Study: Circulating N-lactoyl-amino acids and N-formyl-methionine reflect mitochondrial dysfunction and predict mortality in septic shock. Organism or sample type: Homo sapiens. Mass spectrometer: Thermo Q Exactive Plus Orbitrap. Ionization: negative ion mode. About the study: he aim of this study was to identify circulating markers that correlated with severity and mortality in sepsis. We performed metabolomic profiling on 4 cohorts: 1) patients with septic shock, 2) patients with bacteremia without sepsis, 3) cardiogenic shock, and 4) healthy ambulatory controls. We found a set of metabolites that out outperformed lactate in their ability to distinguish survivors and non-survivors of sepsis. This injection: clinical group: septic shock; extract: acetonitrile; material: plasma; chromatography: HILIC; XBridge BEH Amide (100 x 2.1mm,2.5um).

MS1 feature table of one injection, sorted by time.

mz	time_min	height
332.145	4.63	1.2e5
215.104	4.63	1.2e5
113.036	4.63	1.0e5
110.007	4.63	1.0e5
163.008	4.63	1.0e5
157.026	4.63	9.4e4
127.051	4.63	9.3e4
208.006	4.63	9.0e4
132.030	4.63	8.9e4
123.997	4.63	7.8e4
318.013	4.63	6.9e4
98.007	4.63	6.4e4
197.082	4.63	6.3e4
476.032	4.63	6.2e4
153.997	4.63	6.1e4
251.004	4.63	5.4e4
745.075	4.63	5.3e4
150.002	4.63	5.2e4
145.051	4.63	4.9e4
192.034	4.63	4.6e4
324.060	4.63	4.2e4
122.990	4.63	4.0e4
431.985	4.63	4.0e4
557.150	4.63	4.0e4
334.062	4.63	3.5e4
158.939	4.63	3.3e4
266.580	4.65	5.0e5
416.011	4.65	4.3e5
326.125	4.65	2.3e5
511.108	4.65	2.0e5
328.108	4.65	1.6e5
173.057	4.65	1.6e5
152.049	4.65	1.6e5
94.981	4.65	1.3e5
159.078	4.65	1.1e5
543.281	4.65	9.8e4
529.118	4.65	8.9e4
281.108	4.65	8.6e4
178.072	4.65	6.2e4
145.062	4.65	5.9e4
316.153	4.65	5.7e4
250.076	4.65	5.5e4
197.056	4.65	5.3e4
163.025	4.65	5.0e4
497.129	4.65	4.8e4
193.035	4.65	4.7e4
282.067	4.65	4.6e4
257.018	4.65	4.5e4
277.074	4.65	4.1e4
283.109	4.65	3.9e4
372.021	4.65	3.8e4
173.082	4.65	3.8e4
127.077	4.65	3.3e4
282.618	4.67	5.0e5
213.114	4.67	2.7e5
199.084	4.67	2.4e5
217.120	4.67	1.6e5
283.030	4.67	1.3e5
165.023	4.67	1.2e5
226.058	4.67	1.1e5
221.053	4.67	1.1e5
291.109	4.67	6.8e4
198.114	4.67	5.2e4
202.109	4.67	4.7e4
175.061	4.67	4.3e4
132.868	4.67	4.0e4
243.135	4.67	3.6e4
115.004	4.67	3.0e4
199.969	4.69	3.7e5
336.658	4.69	8.1e4
259.119	4.69	5.4e4
110.036	4.69	4.0e4
178.044	4.69	3.5e4
141.023	4.69	3.2e4
126.905	4.71	3.5e5
304.153	4.71	3.1e5
245.140	4.71	2.9e5
122.025	4.71	8.2e4
577.068	4.71	7.5e4
95.318	4.71	5.1e4
490.073	4.71	3.3e4
243.124	4.73	2.4e5
609.313	4.73	9.2e4
142.087	4.73	7.0e4
89.035	4.73	3.4e4
126.905	4.75	5.9e5
881.869	4.75	4.6e5
201.113	4.75	3.6e5
97.769	4.75	1.6e5
214.102	4.75	1.5e5
862.879	4.75	1.2e5
91.100	4.75	9.7e4
961.898	4.75	6.2e4
964.911	4.75	5.9e4
901.877	4.75	5.9e4
107.051	4.75	4.3e4
97.768	4.75	4.0e4
106.044	4.75	3.5e4
865.878	4.75	3.4e4
971.888	4.75	3.3e4
97.881	4.75	3.1e4
222.135	4.77	6.6e5
95.098	4.77	4.7e5
111.438	4.77	1.7e5
903.835	4.77	1.6e5
182.023	4.77	1.1e5
95.320	4.77	1.1e5
163.040	4.77	9.9e4
95.096	4.77	9.7e4
136.040	4.77	7.4e4
95.209	4.77	7.1e4
98.100	4.77	4.8e4
985.887	4.77	4.8e4
111.549	4.77	4.3e4
111.436	4.77	4.0e4
119.050	4.77	3.9e4
93.035	4.77	3.7e4
208.062	4.77	3.5e4
85.005	4.79	6.8e5
187.042	4.79	6.1e5
262.070	4.79	2.8e5
190.052	4.79	2.0e5
541.266	4.79	1.2e5
222.098	4.79	1.2e5
468.171	4.79	8.3e4
324.073	4.79	7.8e4
182.113	4.79	6.8e4
343.188	4.79	6.3e4
122.000	4.79	6.0e4
181.064	4.79	5.4e4
383.123	4.79	5.3e4
182.021	4.79	5.0e4
327.072	4.79	4.9e4
287.150	4.79	4.4e4
319.143	4.79	3.6e4
387.054	4.81	6.6e5
258.075	4.81	3.8e5
217.083	4.81	3.6e5
385.088	4.81	1.6e5
360.130	4.81	1.5e5
238.025	4.81	1.4e5
260.072	4.81	1.0e5
592.075	4.81	9.8e4
445.012	4.81	8.7e4
112.015	4.81	8.3e4
111.031	4.81	8.0e4
403.027	4.81	5.6e4
202.049	4.81	5.0e4
153.092	4.81	4.7e4
365.071	4.81	4.2e4
284.052	4.81	3.6e4
96.021	4.83	6.0e5
367.105	4.83	5.5e5
239.991	4.83	4.1e5
121.030	4.83	4.0e5
183.029	4.83	3.9e5
264.035	4.83	2.4e5
91.030	4.83	2.0e5
204.014	4.83	1.9e5
366.109	4.83	1.6e5
241.988	4.83	1.3e5
146.082	4.83	1.3e5
410.148	4.83	5.9e4
344.073	4.83	4.8e4
346.038	4.83	4.6e4
266.014	4.83	3.7e4
140.023	4.83	3.5e4
199.969	4.85	6.8e5
326.088	4.85	5.9e5
197.082	4.85	5.8e5
189.088	4.85	2.7e5
134.028	4.85	1.3e5
729.954	4.85	1.1e5
128.029	4.85	8.0e4
201.965	4.85	7.8e4
267.010	4.85	5.0e4
286.017	4.85	4.8e4
208.935	4.85	4.7e4
731.952	4.85	4.7e4
363.075	4.85	4.6e4
152.996	4.85	4.4e4
194.906	4.85	4.4e4
261.973	4.85	4.0e4
297.949	4.85	3.4e4
128.045	4.85	3.4e4
271.155	4.87	3.0e5
198.075	4.87	2.5e5
74.025	4.87	2.5e5
188.093	4.87	2.1e5
329.029	4.87	2.0e5
92.928	4.87	1.5e5
333.057	4.87	1.3e5
296.135	4.87	1.0e5
192.030	4.87	1.0e5
89.053	4.87	7.0e4
220.065	4.87	7.0e4
84.046	4.87	5.9e4
156.064	4.87	5.5e4
178.037	4.87	4.6e4
194.027	4.87	4.6e4
204.088	4.87	4.5e4
220.971	4.87	3.7e4
186.089	4.87	3.6e4
190.072	4.87	3.5e4
200.987	4.87	3.5e4
185.994	4.89	2.5e5
210.039	4.89	2.4e5
291.109	4.89	2.3e5
227.961	4.89	1.8e5
326.110	4.89	1.7e5
174.077	4.89	1.6e5
226.084	4.89	1.5e5
275.032	4.89	1.5e5
189.041	4.89	1.4e5
276.618	4.89	1.2e5
156.053	4.89	1.2e5
377.136	4.89	1.0e5
257.078	4.89	9.1e4
187.991	4.89	7.4e4
279.060	4.89	6.8e4
966.925	4.89	6.8e4
191.108	4.89	4.0e4
292.042	4.89	3.7e4
164.012	4.89	3.5e4
356.120	4.89	3.5e4
187.098	4.89	3.1e4
208.985	4.89	3.1e4
948.916	4.91	6.7e5
150.017	4.91	2.2e5
181.966	4.91	2.2e5
271.004	4.91	2.0e5
338.110	4.91	1.9e5
206.011	4.91	1.6e5
310.115	4.91	1.4e5
104.991	4.91	1.2e5
336.658	4.91	1.1e5
255.088	4.91	6.9e4
183.963	4.91	6.5e4
269.140	4.91	6.2e4
232.020	4.91	5.6e4
285.095	4.91	4.6e4
125.007	4.91	4.0e4
288.014	4.91	3.2e4
292.141	4.93	1.9e5
229.083	4.93	5.4e4
164.000	4.93	4.2e4
335.650	4.93	3.0e4
74.962	4.93	3.0e4
130.051	4.95	2.7e5
298.161	4.95	8.9e4
85.030	4.97	3.1e5
99.007	4.97	2.9e5
397.116	4.97	8.4e4
357.112	4.97	7.9e4
349.126	4.99	4.4e5
293.069	4.99	2.5e5
213.114	4.99	1.8e5
158.119	4.99	1.7e5
247.094	4.99	1.3e5
123.056	4.99	1.1e5
225.077	4.99	9.7e4
202.109	4.99	9.1e4
230.115	4.99	9.0e4
283.030	4.99	7.2e4
462.146	4.99	6.5e4
262.130	4.99	6.4e4
138.020	4.99	4.5e4
140.962	4.99	3.6e4
174.041	4.99	3.5e4
160.062	5.01	5.5e5
116.973	5.01	4.0e5
129.019	5.01	3.4e5
261.029	5.01	2.6e5
355.146	5.01	2.5e5
209.067	5.01	2.3e5
193.018	5.01	1.8e5
929.887	5.01	1.7e5
118.970	5.01	1.6e5
135.040	5.01	1.2e5
442.193	5.01	9.9e4
355.088	5.01	7.5e4
135.045	5.01	5.3e4
314.119	5.03	6.3e5
506.135	5.03	4.8e5
202.072	5.03	4.8e5
264.088	5.03	4.6e5
142.051	5.03	4.4e5
366.118	5.03	3.9e5
84.951	5.03	3.6e5
210.075	5.03	2.5e5
98.949	5.03	2.0e5
278.062	5.03	1.8e5
93.010	5.03	1.6e5
230.569	5.03	1.5e5
457.134	5.03	1.2e5
344.134	5.03	1.0e5
568.321	5.03	9.6e4
324.094	5.03	7.0e4
241.108	5.05	8.1e5
187.073	5.05	7.6e5
111.020	5.05	7.6e5
231.099	5.05	7.1e5
203.068	5.05	6.9e5
132.067	5.05	6.0e5
364.162	5.05	5.5e5
342.596	5.05	4.9e5
366.151	5.05	4.7e5
285.083	5.05	4.7e5
223.020	5.05	4.5e5
73.020	5.05	3.6e5
265.106	5.05	3.6e5
296.135	5.05	3.4e5
299.136	5.05	3.3e5
370.182	5.05	3.2e5
252.564	5.05	3.1e5
291.103	5.05	3.1e5
89.027	5.05	2.8e5
305.023	5.05	2.8e5
236.060	5.05	2.4e5
203.104	5.05	1.9e5
304.071	5.05	1.6e5
375.141	5.05	1.6e5
353.157	5.05	1.5e5
221.037	5.05	1.4e5
173.093	5.05	1.3e5
115.053	5.05	1.2e5
108.030	5.05	1.1e5
360.131	5.07	8.7e5
201.113	5.07	8.0e5
435.638	5.07	4.2e5
287.150	5.07	3.4e5
345.606	5.07	3.4e5
369.121	5.07	2.9e5
278.118	5.07	2.2e5
122.025	5.07	1.5e5
79.957	5.07	1.2e5
328.107	5.07	1.1e5
232.059	5.07	1.0e5
110.025	5.07	1.0e5
192.034	5.07	8.8e4
518.203	5.07	7.6e4
543.281	5.09	7.3e5
259.013	5.09	7.3e5
103.004	5.09	7.2e5
624.339	5.09	5.9e5
497.750	5.09	4.2e5
241.093	5.09	4.1e5
185.068	5.09	3.8e5
179.063	5.09	3.6e5
163.025	5.09	3.6e5
240.099	5.09	2.9e5
124.002	5.09	2.5e5
185.083	5.09	2.1e5
365.120	5.09	2.1e5
227.079	5.09	1.9e5
467.156	5.09	1.9e5
394.136	5.09	1.5e5
243.062	5.09	1.5e5
243.135	5.09	1.4e5
297.103	5.09	1.2e5
76.028	5.09	1.1e5
325.126	5.11	8.7e5
183.089	5.11	5.6e5
331.146	5.11	4.8e5
249.062	5.11	4.6e5
299.098	5.11	4.2e5
312.094	5.11	3.3e5
133.051	5.11	3.0e5
351.036	5.11	3.0e5
113.020	5.11	2.7e5
269.033	5.11	2.3e5
121.039	5.11	2.1e5
248.048	5.11	2.1e5
318.114	5.11	2.0e5
289.124	5.11	1.8e5
88.004	5.11	1.7e5
84.009	5.11	1.6e5
112.040	5.11	1.4e5
169.070	5.11	1.3e5
186.081	5.11	1.3e5
214.928	5.13	4.6e5
553.189	5.13	4.1e5
215.079	5.13	2.5e5
449.096	5.13	2.1e5
254.060	5.13	1.8e5
371.126	5.13	1.5e5
119.030	5.13	1.3e5
305.161	5.13	1.1e5
222.939	5.13	9.5e4
218.028	5.13	8.5e4
325.135	5.15	8.6e5
348.143	5.15	7.8e5
109.041	5.15	6.7e5
104.035	5.15	6.7e5
171.066	5.15	4.9e5
102.047	5.15	4.5e5
219.064	5.15	4.3e5
153.092	5.15	4.3e5
178.976	5.15	4.0e5
162.059	5.15	3.6e5
